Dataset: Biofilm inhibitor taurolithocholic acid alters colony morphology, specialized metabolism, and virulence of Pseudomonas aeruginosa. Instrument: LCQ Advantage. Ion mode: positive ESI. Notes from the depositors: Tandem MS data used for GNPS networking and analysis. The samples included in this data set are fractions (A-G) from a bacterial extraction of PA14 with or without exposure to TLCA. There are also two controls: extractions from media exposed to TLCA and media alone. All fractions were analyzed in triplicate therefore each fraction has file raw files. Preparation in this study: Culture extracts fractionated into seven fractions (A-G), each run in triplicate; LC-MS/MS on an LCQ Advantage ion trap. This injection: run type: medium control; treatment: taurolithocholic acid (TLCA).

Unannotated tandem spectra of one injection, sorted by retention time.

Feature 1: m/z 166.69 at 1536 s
Product m/z|Intensity [%]
166.84|100.00
119.84|32.99
148.69|27.97
120.95|16.98
138.69|9.38
147.57|4.56

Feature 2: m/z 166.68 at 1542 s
Product m/z|Intensity [%]
166.81|100.00
119.87|68.66
148.69|52.46
120.83|17.34
164.95|13.70
138.79|12.29
147.79|9.81
136.97|8.11
96.48|7.52
122.66|7.29
134.57|6.73
110.82|5.58
83.91|5.02
109.62|4.82
152.18|2.65
94.89|2.26

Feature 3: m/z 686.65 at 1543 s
Product m/z|Intensity [%]
430.75|100.00
428.68|56.01
429.79|49.37
354.72|15.38
462.27|13.95
358.63|11.02
360.43|10.73
431.64|10.35
356.71|8.18
361.35|7.77
359.70|7.59
446.51|6.07
668.60|5.72
372.99|5.30
374.58|5.25
298.54|5.20
460.20|4.71
373.61|4.39
685.03|4.24
370.70|4.14
294.62|3.89
357.71|3.16

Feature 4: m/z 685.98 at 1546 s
Product m/z|Intensity [%]
429.79|100.00
430.77|93.39
428.77|66.02
685.82|18.68
360.59|17.70
358.44|15.41
359.57|12.78
460.25|12.18
354.68|10.33
356.81|8.27
462.48|8.18
461.44|6.74
372.71|6.69
683.98|6.48
445.83|4.42
355.81|4.41
298.24|4.20
370.89|3.56
446.74|3.24
651.67|3.03
428.13|3.00
300.03|2.43

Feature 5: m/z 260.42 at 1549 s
Product m/z|Intensity [%]
242.54|100.00
232.75|22.28
224.54|20.46
135.68|14.65
196.48|13.68
210.85|12.95
182.74|10.04
197.52|9.28
138.85|8.77
189.71|8.57
227.77|5.68
193.19|5.54
155.94|5.30
168.71|5.27
144.84|3.37
240.41|2.66
106.75|2.52
243.43|2.44

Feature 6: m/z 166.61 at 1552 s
Product m/z|Intensity [%]
166.80|100.00
119.83|34.69
148.66|30.64
147.61|11.14
138.87|6.63
108.83|5.83
162.69|5.43
77.69|4.61
110.88|3.89
98.78|3.16
152.34|3.16
120.90|2.94
122.85|2.47
112.59|2.44

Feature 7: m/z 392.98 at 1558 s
Product m/z|Intensity [%]
148.90|100.00
279.68|94.19
261.42|55.03
278.72|46.46
166.72|42.94
149.90|38.35
260.35|33.42
167.70|28.66
280.73|23.22
168.61|10.46
180.87|10.29
162.92|6.57
150.90|6.35
112.46|5.51
262.29|5.21
113.38|4.76
299.46|3.68
373.97|3.59
390.79|3.41
240.76|3.09
277.59|2.33
346.84|2.22

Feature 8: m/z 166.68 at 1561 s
Product m/z|Intensity [%]
166.83|100.00
148.81|77.07
119.84|40.44
121.02|33.67
152.35|18.11
156.31|8.86
149.69|6.61
138.74|6.35
119.10|4.18
110.88|2.35

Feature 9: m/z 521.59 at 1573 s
Product m/z|Intensity [%]
409.72|100.00
439.48|24.12
299.71|22.45
395.03|22.25
351.28|17.83
409.03|14.99
303.16|13.46
227.79|13.11
402.99|7.81
493.50|7.50
372.62|6.98
504.91|6.75
504.07|4.95
521.21|4.27
480.48|3.14
421.17|3.00

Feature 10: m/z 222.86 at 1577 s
Product m/z|Intensity [%]
176.69|100.00
222.79|60.64
204.66|41.58
88.53|11.57
194.92|9.23
181.01|6.28
99.00|6.11
164.70|5.23
221.03|4.07
205.68|3.98
108.77|3.48
163.66|2.90
186.84|2.50
193.92|2.29

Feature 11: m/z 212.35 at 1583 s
Product m/z|Intensity [%]
194.75|100.00
152.58|12.18
149.83|10.95
148.80|7.54
195.71|5.57
193.71|5.37
115.74|5.29
182.83|3.74
154.48|3.57
128.84|3.53
109.06|3.51
176.50|3.02
124.74|2.63
82.81|2.50
175.45|2.42
120.82|2.17

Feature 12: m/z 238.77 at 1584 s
Product m/z|Intensity [%]
162.76|100.00
238.91|63.57
220.78|43.46
122.87|21.23
180.28|19.90
202.85|19.85
205.52|14.43
142.55|8.30
192.54|8.19
121.96|7.06
148.57|6.85
115.63|4.87
120.78|4.84
98.68|3.84
174.39|3.59
178.88|3.53
152.74|3.19
166.89|3.17
194.65|2.97
220.03|2.74
131.35|2.68
78.79|2.67
